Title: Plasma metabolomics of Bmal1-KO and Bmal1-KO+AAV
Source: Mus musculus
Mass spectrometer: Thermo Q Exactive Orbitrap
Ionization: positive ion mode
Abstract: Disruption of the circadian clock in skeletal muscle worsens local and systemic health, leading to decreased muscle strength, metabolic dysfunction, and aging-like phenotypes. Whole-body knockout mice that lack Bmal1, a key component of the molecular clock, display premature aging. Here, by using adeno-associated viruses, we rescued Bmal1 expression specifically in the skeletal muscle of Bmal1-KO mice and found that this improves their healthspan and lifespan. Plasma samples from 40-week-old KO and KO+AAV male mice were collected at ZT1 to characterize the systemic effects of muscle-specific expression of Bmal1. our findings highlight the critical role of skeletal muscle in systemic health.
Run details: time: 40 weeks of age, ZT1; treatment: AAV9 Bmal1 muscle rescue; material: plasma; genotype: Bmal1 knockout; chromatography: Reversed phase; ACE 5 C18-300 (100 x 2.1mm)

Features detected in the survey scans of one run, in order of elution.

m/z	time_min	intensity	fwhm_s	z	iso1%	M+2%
121.966	0.06	1.1e6	1	-	-	-
147.975	0.06	8.7e5	1	-	-	-
190.977	0.06	2.1e5	1	-	-	-
199.000	0.06	1.9e5	1	-	-	-
116.529	0.06	1.8e5	1	-	-	-
335.164	0.06	1.1e6	1	-	-	-
171.959	0.06	1.1e6	1	-	-	-
155.973	0.06	1.1e6	1	-	-	-
142.991	0.06	1.0e6	1	-	-	-
107.518	0.06	9.3e5	1	-	-	-
197.000	0.06	9.2e5	1	-	-	-
101.012	0.06	9.0e5	1	-	-	-
223.987	0.06	9.0e5	2	1	13	-
77.001	0.06	9.0e5	1	-	-	-
102.509	0.06	8.8e5	1	-	-	-
327.917	0.06	8.6e5	1	-	-	-
78.501	0.06	8.1e5	1	-	-	-
213.982	0.06	7.5e5	1	-	-	-
92.504	0.06	7.2e5	1	-	-	-
506.359	0.06	7.1e5	1	-	-	-
808.583	0.06	6.9e5	1	1	48	-
337.165	0.06	6.5e5	1	-	-	-
86.007	0.06	6.3e5	1	-	-	-
326.919	0.06	6.3e5	1	-	-	-
185.982	0.06	5.8e5	1	-	-	-
79.997	0.06	5.7e5	1	-	-	-
226.179	0.06	5.6e5	1	-	-	-
88.076	0.06	5.4e5	1	-	-	-
113.518	0.06	5.1e5	1	-	-	-
176.952	0.06	4.7e5	1	-	-	-
163.965	0.06	4.5e5	1	-	-	-
116.972	0.06	4.4e5	1	-	-	-
119.025	0.06	4.4e5	1	-	-	-
429.370	0.06	4.3e5	1	-	-	-
91.006	0.06	4.1e5	1	-	-	-
147.952	0.06	3.9e5	1	-	-	-
504.342	0.06	3.8e5	1	-	-	-
215.980	0.06	3.5e5	1	-	-	-
106.520	0.06	2.3e5	1	-	-	-
133.974	0.06	2.1e5	1	-	-	-
114.960	0.06	2.0e5	1	-	-	-
160.964	0.06	1.8e5	1	-	-	-
247.166	0.06	1.6e5	1	-	-	-
165.990	0.06	1.2e5	1	-	-	-
418.249	0.06	9.8e5	1	-	-	-
228.195	0.06	7.8e5	1	-	-	-
226.011	0.06	6.9e5	1	-	-	-
132.531	0.06	6.4e5	1	-	-	-
810.595	0.06	5.3e5	1	1	25	-
101.071	0.06	5.0e5	1	-	-	-
392.754	0.06	4.2e5	1	-	-	-
250.177	0.06	3.8e5	1	-	-	-
430.747	0.06	3.5e5	1	-	-	-
244.190	0.06	3.3e5	1	-	-	-
205.016	0.06	2.9e5	1	-	-	-
125.071	0.06	2.8e5	1	-	-	-
196.016	0.07	4.5e5	1	-	-	-
108.081	0.07	2.2e5	1	-	-	-
116.107	0.07	2.2e5	1	-	-	-
97.076	0.07	1.5e5	1	-	-	-
91.027	0.07	1.3e5	1	-	-	-
81.521	0.07	9.6e5	1	-	-	-
143.039	0.07	8.9e5	4	-	-	-
147.970	0.07	4.4e5	1	-	-	-
195.993	0.07	3.5e5	3	-	-	-
156.975	0.07	2.6e5	1	-	-	-
108.023	0.07	2.4e5	1	-	-	-
168.483	0.07	2.0e5	1	-	-	-
307.095	0.07	1.8e5	1	-	-	-
167.012	0.07	9.1e5	1	-	-	-
102.536	0.07	4.4e5	1	-	-	-
70.013	0.07	3.9e5	1	-	-	-
95.044	0.07	3.7e5	1	-	-	-
83.536	0.07	3.5e5	2	-	-	-
94.546	0.07	3.0e5	1	-	-	-
282.909	0.07	2.7e5	1	1	15	18
73.532	0.07	2.6e5	1	-	-	-
276.896	0.07	2.1e5	2	-	-	-
170.469	0.07	1.2e5	1	-	-	-
169.977	0.08	5.1e5	3	-	-	-
128.971	0.08	5.0e5	2	-	-	-
169.997	0.08	5.0e5	2	-	-	-
119.013	0.08	3.7e5	2	-	-	-
149.956	0.08	2.3e5	2	-	-	-
241.883	0.08	2.2e5	1	-	-	-
178.990	0.08	2.0e5	3	2	22	-
214.003	0.08	1.4e5	2	-	-	-
197.992	0.08	1.4e5	2	-	-	-
249.969	0.08	1.3e5	2	-	-	-
156.966	0.08	6.0e5	3	-	-	-
165.982	0.08	2.9e5	3	-	-	-
208.943	0.08	2.7e5	2	-	-	-
125.964	0.08	1.4e5	2	-	-	-
236.938	0.08	1.4e5	31	-	-	-
176.971	0.09	8.8e5	30	-	-	-
226.953	0.09	1.5e5	3	-	-	-
186.956	0.13	5.5e5	32	-	-	-
135.101	0.13	1.8e5	32	-	-	-
99.044	0.13	3.3e5	34	-	-	-
136.021	0.13	1.2e5	33	-	-	-
120.023	0.15	5.8e5	29	-	-	-
215.163	0.15	1.3e5	33	-	-	-
143.106	0.15	5.3e5	31	1	9	-
221.153	0.15	4.6e5	36	-	-	-
153.054	0.16	2.0e5	25	-	-	-
111.080	0.16	2.1e5	35	-	-	-
117.055	0.16	1.3e5	31	-	-	-
95.086	0.18	1.3e5	34	-	-	-
122.019	0.18	1.4e5	31	-	-	-
158.002	0.19	4.9e5	30	-	-	-
130.008	0.19	4.0e5	29	1	5	-
139.075	0.19	1.2e5	35	-	-	-
127.112	0.20	4.0e5	34	1	11	-
153.091	0.20	2.7e5	34	-	-	-
151.111	0.20	2.1e5	34	-	-	-
113.096	0.20	1.9e5	34	-	-	-
107.950	0.20	1.3e5	33	-	-	-
148.039	0.20	1.3e5	31	-	-	-
146.961	0.20	1.3e5	31	-	-	-
139.039	0.21	1.6e5	33	-	-	-
123.044	0.22	8.5e5	29	1	8	-
87.044	0.22	6.4e5	34	-	-	-
161.969	0.22	5.2e5	29	-	-	-
145.122	0.22	3.2e5	31	-	-	-
155.106	0.22	3.1e5	34	-	-	-
163.111	0.22	2.8e5	32	-	-	-
163.964	0.22	2.0e5	29	-	-	-
103.039	0.22	2.0e5	34	-	-	-
167.106	0.22	1.4e5	32	-	-	-
183.080	0.22	1.3e5	33	-	-	-
171.100	0.22	1.3e5	37	-	-	-
111.044	0.22	1.2e5	32	-	-	-
207.174	0.22	1.2e5	33	1	19	-
125.060	0.22	1.8e5	34	-	-	-
253.179	0.22	1.3e5	35	-	-	-
116.053	0.23	5.2e5	26	-	-	-
117.091	0.23	2.9e5	30	-	-	-
148.018	0.23	1.7e5	28	-	-	-
144.956	0.23	2.9e5	30	-	-	-
85.029	0.23	1.9e5	33	-	-	-
89.060	0.24	2.9e5	32	-	-	-
159.137	0.26	1.5e5	29	-	-	-
103.075	0.27	2.4e5	30	-	-	-
131.106	0.27	1.4e5	30	-	-	-
162.967	0.29	3.2e5	28	-	-	-
219.174	0.37	4.1e5	35	-	-	-
135.945	0.37	2.8e5	27	-	-	-
129.127	0.37	1.8e5	34	-	-	-
97.008	0.39	1.4e5	21	-	-	-
106.992	0.40	1.2e5	23	-	-	-
156.042	0.49	8.1e5	30	-	-	-
139.982	0.49	3.0e5	32	-	-	-
125.002	0.53	1.4e5	23	-	-	-
146.165	0.59	8.2e5	6	1	8	-
70.980	0.61	1.6e5	1	-	-	-
84.081	0.61	6.1e5	33	-	-	-
169.045	0.61	3.5e5	4	-	-	-
175.025	0.61	1.9e5	4	-	-	-
162.007	0.62	2.4e5	3	-	-	-
118.035	0.62	2.0e5	4	-	-	-
97.992	0.62	1.9e5	3	-	-	-
87.526	0.62	1.6e5	3	-	-	-
107.049	0.62	6.9e5	32	-	-	-
81.015	0.62	6.6e5	4	-	-	-
134.995	0.62	6.2e5	3	-	-	-
71.030	0.62	4.2e5	3	-	-	-
91.054	0.62	3.2e5	34	-	-	-
371.100	0.62	3.1e5	31	-	-	-
125.011	0.62	2.0e5	3	-	-	-
93.016	0.62	1.8e5	3	-	-	-
123.040	0.62	1.8e5	3	-	-	-
176.022	0.62	1.6e5	4	-	-	-
84.038	0.62	1.6e5	2	-	-	-
81.070	0.62	1.5e5	35	-	-	-
80.020	0.62	1.3e5	3	-	-	-
163.045	0.62	1.2e5	3	-	-	-
130.023	0.62	8.7e5	3	-	-	-
239.966	0.62	6.0e5	3	-	-	-
157.014	0.62	4.6e5	3	1	15	29
147.025	0.62	3.9e5	4	-	-	-
144.992	0.62	3.5e5	3	-	-	-
261.004	0.62	2.9e5	3	-	-	-
124.500	0.62	2.3e5	3	-	-	-
127.003	0.62	2.2e5	2	-	-	-
91.524	0.62	2.0e5	3	-	-	-
224.989	0.62	1.4e5	3	-	-	-
161.011	0.62	1.4e5	4	-	-	-
225.986	0.62	1.3e5	3	-	-	-
200.937	0.62	1.3e5	3	-	-	-
199.940	0.62	1.2e5	2	-	-	-
74.032	0.62	1.1e5	1	-	-	-
174.024	0.63	9.9e5	4	-	-	-
73.532	0.63	6.6e5	2	-	-	-
223.988	0.63	4.5e5	3	-	-	-
91.543	0.63	1.9e5	4	-	-	-
106.963	0.63	1.7e5	3	-	-	-
124.024	0.63	1.6e5	3	-	-	-
89.108	0.63	1.6e5	3	-	-	-
235.168	0.63	1.5e5	35	-	-	-
74.531	0.63	1.2e5	2	-	-	-
